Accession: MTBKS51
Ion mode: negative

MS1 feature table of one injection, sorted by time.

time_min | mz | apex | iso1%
14.37 | 162.842 | 6.1e0 | -
14.38 | 137.010 | 2.2e1 | -
14.38 | 168.838 | 1.6e1 | -
14.38 | 201.856 | 8.1e0 | -
14.39 | 200.859 | 2.3e1 | -
14.39 | 411.251 | 8.1e0 | -
14.39 | 118.899 | 8.0e0 | -
14.39 | 153.874 | 6.1e0 | -
14.39 | 164.836 | 5.1e0 | -
14.40 | 101.931 | 1.9e1 | -
14.41 | 112.985 | 1.4e1 | -
14.42 | 137.008 | 2.1e1 | -
14.42 | 184.860 | 6.1e0 | -
14.43 | 113.929 | 1.6e1 | -
14.43 | 128.924 | 5.1e0 | -
14.44 | 208.829 | 1.3e1 | -
14.44 | 200.854 | 2.8e1 | -
14.45 | 485.275 | 2.3e1 | -
14.45 | 339.192 | 1.1e1 | -
14.48 | 125.930 | 3.0e1 | -
14.48 | 135.892 | 1.1e1 | -
14.49 | 713.187 | 1.3e1 | -
14.51 | 201.858 | 1.1e1 | -
14.53 | 170.834 | 2.7e1 | -
14.53 | 272.788 | 1.2e1 | -
14.54 | 216.851 | 1.9e1 | -
14.55 | 114.933 | 2.4e1 | -
14.55 | 168.837 | 1.8e1 | -
14.55 | 457.805 | 5.1e0 | -
14.55 | 144.921 | 2.9e1 | -
14.55 | 174.866 | 1.9e1 | -
14.55 | 447.254 | 8.1e0 | -
14.56 | 655.429 | 2.8e1 | -
14.56 | 344.866 | 8.1e0 | -
14.57 | 421.228 | 2.2e1 | -
14.58 | 160.841 | 7.1e0 | -
14.59 | 485.290 | 2.5e1 | -
14.59 | 137.005 | 1.3e1 | -
14.60 | 210.826 | 8.1e0 | -
14.60 | 120.902 | 6.1e0 | -
14.60 | 343.710 | 5.1e0 | -
14.60 | 457.805 | 5.1e0 | -
14.60 | 101.934 | 2.2e1 | -
14.61 | 705.466 | 9.8e0 | -
14.62 | 925.241 | 1.3e1 | -
14.62 | 208.826 | 1.2e1 | -
14.64 | 190.851 | 7.1e0 | -
14.65 | 344.859 | 8.1e0 | -
14.65 | 132.867 | 7.1e0 | -
14.66 | 409.252 | 2.0e1 | -
14.66 | 293.173 | 1.9e1 | -
14.66 | 189.851 | 1.0e1 | -
14.66 | 142.940 | 7.7e0 | -
14.67 | 405.269 | 3.7e1 | -
14.67 | 102.937 | 1.8e1 | -
14.68 | 326.192 | 9.1e0 | -
14.69 | 113.925 | 2.5e1 | -
14.70 | 681.303 | 1.6e1 | -
14.70 | 821.465 | 1.0e1 | -
14.70 | 443.284 | 7.5e0 | -
14.71 | 311.167 | 1.1e1 | -
14.71 | 706.431 | 9.0e0 | -
14.71 | 713.175 | 1.7e1 | -
14.72 | 421.229 | 2.0e1 | -
14.72 | 118.928 | 1.8e1 | -
14.73 | 136.893 | 3.1e1 | -
14.73 | 714.161 | 6.1e0 | -
14.74 | 114.935 | 2.3e1 | -
14.74 | 172.831 | 1.6e1 | -
14.75 | 705.452 | 1.8e1 | -
14.75 | 125.894 | 9.4e0 | -
14.77 | 469.785 | 7.1e0 | -
14.79 | 706.448 | 1.5e1 | -
14.82 | 925.234 | 1.2e1 | -
14.82 | 136.895 | 3.4e1 | -
14.82 | 119.910 | 7.1e0 | -
14.83 | 172.863 | 1.5e1 | -
14.83 | 714.180 | 1.2e1 | -
14.84 | 571.338 | 6.1e0 | -
14.86 | 102.942 | 1.5e1 | -
14.87 | 118.927 | 1.2e1 | -
14.87 | 429.791 | 8.1e0 | -
14.87 | 132.876 | 7.1e0 | -
14.87 | 397.234 | 1.2e1 | -
14.90 | 197.854 | 1.1e1 | -
14.91 | 118.899 | 1.1e1 | -
14.92 | 406.275 | 2.3e1 | -
14.93 | 136.895 | 3.2e1 | -
14.93 | 128.932 | 1.1e1 | -
14.94 | 102.933 | 1.9e1 | -
14.94 | 172.834 | 1.3e1 | -
14.96 | 112.988 | 2.7e1 | -
14.96 | 176.859 | 1.6e1 | -
14.96 | 907.374 | 5.1e0 | -
14.97 | 136.889 | 3.1e1 | -
14.98 | 208.822 | 1.9e1 | -
14.99 | 293.180 | 3.5e1 | -
14.99 | 113.926 | 2.5e1 | -
15.00 | 290.790 | 1.3e1 | -
15.00 | 481.340 | 6.1e0 | -
